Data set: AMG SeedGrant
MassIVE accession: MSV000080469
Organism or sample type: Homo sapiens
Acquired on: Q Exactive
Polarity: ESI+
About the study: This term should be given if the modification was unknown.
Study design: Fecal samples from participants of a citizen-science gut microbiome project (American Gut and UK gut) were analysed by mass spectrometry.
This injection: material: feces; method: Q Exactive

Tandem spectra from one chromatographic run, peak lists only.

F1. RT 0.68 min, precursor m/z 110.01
mz	Relative intensity
105.0036	100
100.0247	60
86.9932	47
82.0657	4
82.0143	12

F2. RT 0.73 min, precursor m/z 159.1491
mz	Relative intensity
159.1490	81
142.1225	70
103.1233	6
86.0969	100
86.0605	12

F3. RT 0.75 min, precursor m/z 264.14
mz	Relative intensity
246.1333	100
228.1229	47
218.1385	25
210.1116	3
200.1280	45
182.1173	7
150.0583	2
132.1020	4
131.0577	3
86.0969	7

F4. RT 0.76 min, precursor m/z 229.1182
mz	Relative intensity
229.1178	100
211.1076	29
201.1237	3
193.0972	18
183.1127	50
175.0863	7
155.1178	3
151.0869	4
139.0861	3
118.0864	22
116.0710	3
113.0345	2
86.0970	3
84.0449	15

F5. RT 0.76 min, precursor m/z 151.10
mz	Relative intensity
151.0968	6
146.0298	6
134.0351	4
133.0859	3
133.0316	4
128.0193	34
118.0350	4
110.0089	5
107.0704	4
105.0569	4
105.0036	6
100.0247	12
89.0602	100
87.0445	4

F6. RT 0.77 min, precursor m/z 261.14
mz	Relative intensity
215.1389	2
148.0603	30
130.0499	2
86.0969	100

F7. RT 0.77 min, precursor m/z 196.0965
mz	Relative intensity
196.0966	100
191.0399	3
178.0853	4
178.0495	4
172.9922	7
144.9972	4
121.0650	3
110.0602	4
101.0601	17
96.0448	30
87.0446	3
86.0970	2
84.0812	3
81.0340	32

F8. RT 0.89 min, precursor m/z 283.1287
mz	Relative intensity
283.1282	68
265.1176	17
265.0905	4
247.0800	3
237.1229	25
237.0856	4
182.0810	100
165.0546	15
137.0459	5
136.0751	22
136.0613	15
133.0858	10
89.0602	16
84.0447	3

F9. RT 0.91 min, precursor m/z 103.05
mz	Relative intensity
95.0496	100
86.0969	44
84.9602	11
77.0391	9

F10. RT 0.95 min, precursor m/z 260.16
mz	Relative intensity
243.1337	51
242.1499	100
214.1432	38
197.1282	53
171.1127	14
157.1334	21
147.1127	48
143.1178	30
132.1021	15
130.0863	14
129.1023	39
86.0969	52
84.0813	13
84.0449	10

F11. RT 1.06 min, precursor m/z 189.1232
mz	Relative intensity
189.1232	8
171.1124	3
143.1178	100
132.1019	69
118.0864	3
86.0969	68
75.0559	12

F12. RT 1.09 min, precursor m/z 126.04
mz	Relative intensity
126.0439	16
120.9809	9
119.0020	3
113.0362	9
104.0310	7
102.9706	22
102.9488	3
91.0233	5
84.9602	100

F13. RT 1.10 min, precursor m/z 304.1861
mz	Relative intensity
286.1753	38
224.0578	9
215.1387	62
201.1229	15
191.1023	8
187.1440	93
185.1283	67
173.0555	7
157.1334	100
143.1182	9
132.1019	19
127.0503	7
120.0658	12
86.0969	67

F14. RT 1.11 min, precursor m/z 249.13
mz	Relative intensity
249.1261	66
205.0160	10
203.1210	13
201.1232	17
179.0003	5
155.1180	6
150.0582	58
148.0607	2
133.0323	5
118.0862	2
116.0709	4
104.0532	100

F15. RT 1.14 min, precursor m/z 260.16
mz	Relative intensity
243.1336	58
242.1497	100
214.1435	82
197.1283	41
196.1314	16
171.1126	26
147.1126	19
143.1178	62
132.1019	26
129.1022	15
128.0707	11
86.0969	36
84.0448	8
83.0608	8

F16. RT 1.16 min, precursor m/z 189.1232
mz	Relative intensity
189.1234	8
171.1126	2
143.1179	100
132.1019	76
86.0970	73
75.0559	11

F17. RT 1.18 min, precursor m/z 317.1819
mz	Relative intensity
317.1794	13
300.1554	10
299.1711	9
283.1288	13
228.1342	51
203.1388	13
200.1394	100
186.0873	47
183.1129	13
169.0608	14
158.0924	18
147.1126	9
129.1023	9
86.0970	36

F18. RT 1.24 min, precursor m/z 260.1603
mz	Relative intensity
243.1337	52
242.1497	100
214.1434	65
197.1283	35
196.1315	19
171.1127	32
147.1126	14
143.1178	81
132.1019	36
129.1022	11
129.0658	9
101.0713	11
86.0969	37
84.0449	9

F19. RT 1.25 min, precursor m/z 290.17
mz	Relative intensity
290.1721	7
272.1602	30
203.1387	8
201.1232	56
173.1283	100
171.1126	15
159.0764	74
143.1179	32
132.1019	46
131.0815	52
120.0655	8
113.0714	11
86.0969	41
86.0607	7

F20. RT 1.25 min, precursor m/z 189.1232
mz	Relative intensity
189.1232	10
171.1125	3
143.1178	86
132.1019	100
86.0969	83
75.0558	3

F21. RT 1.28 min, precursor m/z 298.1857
mz	Relative intensity
298.1866	24
280.1159	7
253.1279	100
235.1174	30
207.1226	25
147.0649	5
133.0859	14
131.0703	6
121.0860	8
103.0393	19
89.0602	6
87.0445	5

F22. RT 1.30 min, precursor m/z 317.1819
mz	Relative intensity
317.1806	16
300.1548	16
299.1701	18
283.1276	17
254.1499	13
228.1340	23
203.1387	13
200.1398	40
186.0872	100
169.0605	23
158.0924	47
141.0658	19
132.1021	11
86.0970	35

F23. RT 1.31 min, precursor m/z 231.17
mz	Relative intensity
231.1702	22
185.1646	2
147.1127	5
130.0863	3
129.1023	10
118.0865	2
86.0970	100
84.0813	5

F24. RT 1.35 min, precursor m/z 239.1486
mz	Relative intensity
239.1491	19
195.1225	5
177.1121	8
151.0962	6
133.0859	65
107.0706	3
89.0602	100

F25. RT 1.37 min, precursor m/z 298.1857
mz	Relative intensity
298.1860	24
280.1181	3
253.1279	100
235.1174	33
207.1225	27
147.0650	6
133.0860	15
131.0702	7
121.0860	6
103.0393	19
89.0601	8
87.0445	5

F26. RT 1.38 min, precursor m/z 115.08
mz	Relative intensity
97.0651	100
91.9486	6
90.9482	7
87.0446	2

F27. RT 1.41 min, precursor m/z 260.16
mz	Relative intensity
243.1332	12
242.1507	24
214.1434	100
197.1290	11
196.1328	55
147.1125	23
143.1178	17
140.0706	18
132.1019	87
129.1022	25
129.0658	47
101.0712	46
86.0969	64
84.0813	15

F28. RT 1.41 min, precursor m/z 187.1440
mz	Relative intensity
187.1438	47
169.1331	4
145.1334	100
128.1070	73
86.0969	49

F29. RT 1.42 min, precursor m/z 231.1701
mz	Relative intensity
231.1701	14
185.1646	3
118.0864	2
86.0969	100

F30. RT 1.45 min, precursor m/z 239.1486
mz	Relative intensity
239.1487	20
195.1227	4
177.1120	8
151.0964	5
133.0859	62
107.0704	2
89.0602	100

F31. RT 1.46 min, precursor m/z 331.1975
mz	Relative intensity
331.1953	22
314.1703	11
313.1863	48
214.1184	66
203.1389	10
200.1030	29
186.1236	100
185.1280	13
183.0760	13
169.0973	12
157.1337	14
145.1335	11
132.1020	35
86.0969	47

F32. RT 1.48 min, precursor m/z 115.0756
mz	Relative intensity
115.0756	100
97.0652	66

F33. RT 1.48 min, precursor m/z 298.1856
mz	Relative intensity
298.1862	27
280.1651	3
253.1279	100
235.1172	33
207.1225	28
147.0649	7
133.0859	15
131.0702	9
121.0861	9
103.0393	21
89.0601	8
87.0446	5

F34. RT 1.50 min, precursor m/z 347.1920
mz	Relative intensity
347.1925	17
330.1653	24
329.1812	77
284.1604	23
233.1497	12
216.0977	100
203.1386	13
198.0873	26
189.1234	9
188.1028	38
171.0767	21
143.0815	12
132.1017	21
86.0970	23

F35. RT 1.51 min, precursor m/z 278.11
mz	Relative intensity
278.1061	100
260.1421	2
260.1182	13
255.0697	6
232.0984	2
216.1028	1
213.0232	10
208.9899	2
157.0449	1
86.0968	1
85.9448	1

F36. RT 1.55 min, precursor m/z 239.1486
mz	Relative intensity
239.1486	18
195.1227	4
177.1121	8
151.0963	5
133.0859	60
89.0602	100

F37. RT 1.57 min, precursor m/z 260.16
mz	Relative intensity
243.1337	7
242.1502	17
214.1436	14
197.1280	7
189.1233	16
147.1127	26
143.1179	10
132.1019	100
130.0863	6
129.1022	21
129.0659	59
101.0713	60
86.0969	68
84.0813	21

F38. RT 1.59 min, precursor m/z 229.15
mz	Relative intensity
183.1129	3
116.0708	100
86.0969	50

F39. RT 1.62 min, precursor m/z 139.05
mz	Relative intensity
139.0513	70
137.0122	6
135.0488	7
126.0438	100
121.0287	6
119.0017	11
117.0387	15
116.9723	7
115.9702	43
113.0361	37
104.0308	23
100.0285	7
91.0232	17
79.9493	6

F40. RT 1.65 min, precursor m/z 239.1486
mz	Relative intensity
239.1486	18
195.1225	4
177.1118	7
151.0960	5
133.0859	60
89.0602	100

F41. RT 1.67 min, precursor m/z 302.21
mz	Relative intensity
222.0615	5
213.1594	80
203.1393	12
199.1805	2
189.1230	13
185.1647	100
129.1029	2
116.0708	3
86.0969	56

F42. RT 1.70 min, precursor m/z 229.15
mz	Relative intensity
183.1128	4
116.0708	100
86.0969	51

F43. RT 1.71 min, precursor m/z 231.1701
mz	Relative intensity
231.1703	28
185.1646	12
132.1019	14
118.0866	5
86.0969	100

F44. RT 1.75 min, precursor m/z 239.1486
mz	Relative intensity
239.1487	22
195.1227	4
177.1121	7
151.0966	6
133.0859	66
89.0602	100

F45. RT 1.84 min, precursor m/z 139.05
mz	Relative intensity
139.0514	71
137.0119	6
135.0490	6
126.0438	100
119.0017	9
117.0385	12
116.9722	3
115.9703	21
113.9639	4
113.0362	35
104.0309	21
100.0285	5
91.0233	15
82.0181	4

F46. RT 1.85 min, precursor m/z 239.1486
mz	Relative intensity
239.1485	18
195.1229	4
177.1120	7
151.0963	5
133.0859	61
89.0602	100

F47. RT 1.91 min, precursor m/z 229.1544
mz	Relative intensity
229.1545	27
116.0708	100
86.0969	45

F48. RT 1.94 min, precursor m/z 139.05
mz	Relative intensity
139.0513	77
137.0118	6
135.0490	5
126.0438	100
119.0019	10
117.0383	15
116.9719	10
115.9703	61
113.9638	6
113.0361	40
111.0442	5
104.0310	21
91.0233	11
79.9493	8

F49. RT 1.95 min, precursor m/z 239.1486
mz	Relative intensity
239.1486	21
195.1221	5
177.1119	9
151.0964	5
133.0859	63
89.0602	100

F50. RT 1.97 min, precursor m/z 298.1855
mz	Relative intensity
298.1858	19
253.1278	100
235.1173	18
207.1225	27
151.0964	3
147.0654	4
133.0859	15
131.0705	7
121.0861	7
103.0393	14
89.0603	6
87.0445	3

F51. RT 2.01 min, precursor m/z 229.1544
mz	Relative intensity
229.1544	28
116.0708	100
86.0969	44

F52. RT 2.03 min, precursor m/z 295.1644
mz	Relative intensity
295.1647	22
277.1178	29
231.1125	21
182.0811	14
166.0862	23
136.0764	4
120.0811	12
86.0970	100
84.0448	7

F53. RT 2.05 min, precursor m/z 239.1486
mz	Relative intensity
239.1486	19
195.1223	4
177.1121	7
151.0963	5
133.0859	61
107.0706	2
89.0602	100

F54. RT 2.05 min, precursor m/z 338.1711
mz	Relative intensity
338.1719	49
249.1228	22
221.1287	41
219.1130	21
191.1177	20
182.0809	80
166.0861	53
165.0543	17
157.0969	50
136.0756	28
129.1024	100
127.0505	8
120.0809	56
86.0970	11

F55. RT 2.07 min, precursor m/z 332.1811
mz	Relative intensity
332.1839	17
314.1697	15
243.1338	12
227.1749	16
215.1026	15
201.0868	100
199.1804	24
187.1078	27
183.0762	17
173.0919	77
155.0814	26
132.1019	82
102.0554	16
86.0969	64

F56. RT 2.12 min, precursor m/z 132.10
mz	Relative intensity
132.1018	7
122.0194	4
113.9640	21
99.0037	2
90.9481	12
90.9038	3
86.0969	100

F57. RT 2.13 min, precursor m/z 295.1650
mz	Relative intensity
295.1643	18
277.1180	23
231.1125	16
182.0811	16
166.0861	18
165.0543	2
136.0759	3
120.0809	8
86.0969	100
84.0449	4

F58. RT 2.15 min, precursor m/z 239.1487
mz	Relative intensity
239.1489	20
195.1225	4
177.1121	7
151.0964	6
133.0859	60
107.0704	3
89.0602	100

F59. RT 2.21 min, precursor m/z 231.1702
mz	Relative intensity
231.1701	100
213.1591	4
185.1647	23
132.1019	60
129.1021	2
118.0865	2
115.0870	6
86.0969	58
84.0813	3

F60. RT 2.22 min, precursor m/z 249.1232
mz	Relative intensity
249.1236	66
232.0969	100
231.1125	58
214.0857	30
197.1283	6
188.0712	6
172.0757	14
161.0958	7
158.0958	35
156.0762	9
144.0808	7
120.0808	7
104.0532	15
86.0969	9

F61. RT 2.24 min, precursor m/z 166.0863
mz	Relative intensity
166.0861	12
142.9785	3
142.9670	20
138.0549	100
129.1021	5
120.0809	71
95.0494	12
86.0969	4
84.0812	7

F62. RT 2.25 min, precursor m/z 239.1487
mz	Relative intensity
239.1491	19
195.1223	4
177.1120	8
151.0963	6
133.0859	65
107.0706	3
89.0602	100

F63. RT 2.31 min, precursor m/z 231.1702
mz	Relative intensity
231.1698	100
214.1439	7
213.1599	17
195.1494	10
185.1648	22
133.0970	6
132.1019	52
129.1019	4
116.0707	6
115.0868	79
99.0813	2
86.0969	75
84.0812	3
84.0450	2

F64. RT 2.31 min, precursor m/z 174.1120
mz	Relative intensity
174.1132	7
156.1019	100
146.0601	9
139.0752	4
138.0915	3
129.1025	2
126.0914	2
97.0651	3
95.0860	4
86.0970	3
84.0813	3

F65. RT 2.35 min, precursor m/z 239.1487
mz	Relative intensity
239.1487	18
195.1228	5
177.1117	7
151.0965	6
133.0859	62
107.0705	3
89.0602	100
84.0813	2

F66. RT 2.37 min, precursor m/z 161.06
mz	Relative intensity
148.0566	3
144.0807	100
139.0514	21
137.9868	9
126.0438	8

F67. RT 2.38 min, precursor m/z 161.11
mz	Relative intensity
148.0566	5
144.0807	100
139.0515	20
137.9868	9
126.0438	9

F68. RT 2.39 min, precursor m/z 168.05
mz	Relative intensity
168.0540	100
163.0273	4
155.0464	8
148.0567	16
146.0411	27
144.9608	5
139.9822	11
139.0515	99
135.0487	3
126.0438	36
117.0388	5
116.9666	11
113.0361	4
104.0309	4

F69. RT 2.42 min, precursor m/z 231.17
mz	Relative intensity
231.1705	51
214.1445	3
213.1592	8
195.1480	2
185.1645	16
170.0599	2
147.1127	7
132.1020	21
129.1022	16
118.0866	6
115.0869	28
86.0969	100
84.0813	12
84.0450	2

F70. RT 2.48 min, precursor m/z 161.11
mz	Relative intensity
148.0567	19
144.0806	69
139.0515	100
137.9868	6
126.0438	39
119.0017	4
117.0385	6
113.0361	6
104.0309	6

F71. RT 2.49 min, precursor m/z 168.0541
mz	Relative intensity
168.0541	100
163.0282	3
155.0462	7
148.0567	18
146.0409	19
144.9609	3
139.9818	6
139.0515	94
133.0332	3
126.0438	31
117.0386	10
116.9664	8
113.0359	6
104.0308	3

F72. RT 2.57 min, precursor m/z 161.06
mz	Relative intensity
148.0567	20
144.0806	50
139.0514	100
137.9867	21
126.0438	43
120.0808	4
119.0018	4
117.0386	2
114.9710	5
113.0362	9
78.9502	2

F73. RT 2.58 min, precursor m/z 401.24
mz	Relative intensity
401.2400	7
270.1070	2
229.1543	100
217.1185	8
215.1389	53
187.1073	15
175.1193	2
173.0922	3
159.1129	2
145.0974	2
116.0706	3
86.0970	16
84.0449	2

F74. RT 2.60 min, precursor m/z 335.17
mz	Relative intensity
335.1668	100
317.1189	1
303.1408	52
251.0807	2
233.0698	2
86.0968	1

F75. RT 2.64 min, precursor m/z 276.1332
mz	Relative intensity
276.1313	41
259.1074	6
230.1303	6
205.0970	100
188.0703	73
187.0862	4
159.0914	4
136.0757	6
130.0654	5
129.1022	10
120.0808	6
99.0557	8
86.0969	6
84.0813	6

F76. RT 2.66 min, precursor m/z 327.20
mz	Relative intensity
327.2008	54
283.1745	6
239.1485	5
221.1382	4
177.1120	28
133.0859	97
89.0602	100
87.0446	3

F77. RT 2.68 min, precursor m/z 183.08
mz	Relative intensity
183.0776	100
165.0739	1
163.0270	1
161.0645	33
159.9690	5
155.9745	1
148.0563	1
141.9585	5
139.0515	8
131.9742	7
126.0439	2
113.9639	16
90.9483	1
84.0811	1

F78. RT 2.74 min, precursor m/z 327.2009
mz	Relative intensity
327.2007	49
283.1749	5
239.1484	6
221.1379	5
195.1220	2
177.1119	25
133.0859	93
89.0602	100
87.0444	2

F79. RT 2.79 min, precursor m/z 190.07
mz	Relative intensity
190.0672	100
168.0541	13
161.0645	94
152.0593	9
148.0565	5
146.0405	4
144.1020	2
139.0515	27
126.0438	10

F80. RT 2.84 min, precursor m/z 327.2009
mz	Relative intensity
327.2007	55
283.1748	5
239.1489	5
221.1384	5
177.1120	30
133.0859	96
89.0602	100

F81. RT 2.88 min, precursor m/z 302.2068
mz	Relative intensity
302.2068	9
203.1387	29
201.1232	7
187.1444	8
185.1283	44
171.1126	100
157.1333	60
147.1124	8
143.1178	78
132.1020	19
129.1021	6
118.0865	7
86.0969	50
84.0813	6

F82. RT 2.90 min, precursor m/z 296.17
mz	Relative intensity
296.1702	73
279.1434	87
269.1591	22
251.1486	25
191.0912	21
177.1121	22
175.0964	20
163.0962	10
147.0650	21
133.0858	20
131.0702	29
103.0393	100
89.0602	37
87.0445	18

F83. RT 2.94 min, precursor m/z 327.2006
mz	Relative intensity
327.2007	55
283.1743	6
239.1484	5
221.1381	5
208.0282	3
177.1119	29
133.0858	100
89.0601	100
87.0445	3

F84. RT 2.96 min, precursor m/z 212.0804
mz	Relative intensity
212.0800	100
190.0674	8
183.0776	69
174.0723	11
168.0543	3
161.0645	41
159.0486	3
152.0592	8
148.0569	3
146.0407	3
139.0514	15
136.0756	3
129.1024	3
84.0814	2

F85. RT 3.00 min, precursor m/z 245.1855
mz	Relative intensity
245.1857	14
199.1801	3
147.0762	4
132.1019	6
130.0499	11
129.0658	5
86.0969	100

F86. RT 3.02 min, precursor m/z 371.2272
mz	Relative intensity
371.2273	46
327.2009	6
283.1742	6
221.1382	5
177.1120	34
133.0859	95
131.0702	3
89.0602	100
87.0447	4

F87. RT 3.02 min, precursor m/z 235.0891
mz	Relative intensity
235.0900	100
213.0769	26
205.0155	8
204.0716	35
191.0639	6
182.0586	50
178.9997	3
169.0510	2
160.0455	68
147.0376	30
138.0324	55
133.0862	2
103.0391	2
89.0602	14

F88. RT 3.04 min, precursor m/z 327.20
mz	Relative intensity
327.2009	53
283.1748	5
239.1483	6
221.1376	4
177.1119	26
133.0859	94
89.0602	100
87.0445	2

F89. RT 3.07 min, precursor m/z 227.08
mz	Relative intensity
227.0815	71
207.0538	5
205.0907	100
199.0864	23
183.0777	28
163.0275	3
161.0645	18
89.0601	3

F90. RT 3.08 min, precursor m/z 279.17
mz	Relative intensity
279.1699	29
233.1646	9
166.0862	6
149.0233	4
132.1019	6
120.0809	100
86.0969	66

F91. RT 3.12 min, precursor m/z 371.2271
mz	Relative intensity
371.2272	45
327.2001	6
283.1749	7
221.1379	5
177.1120	32
133.0859	90
89.0602	100
87.0445	4
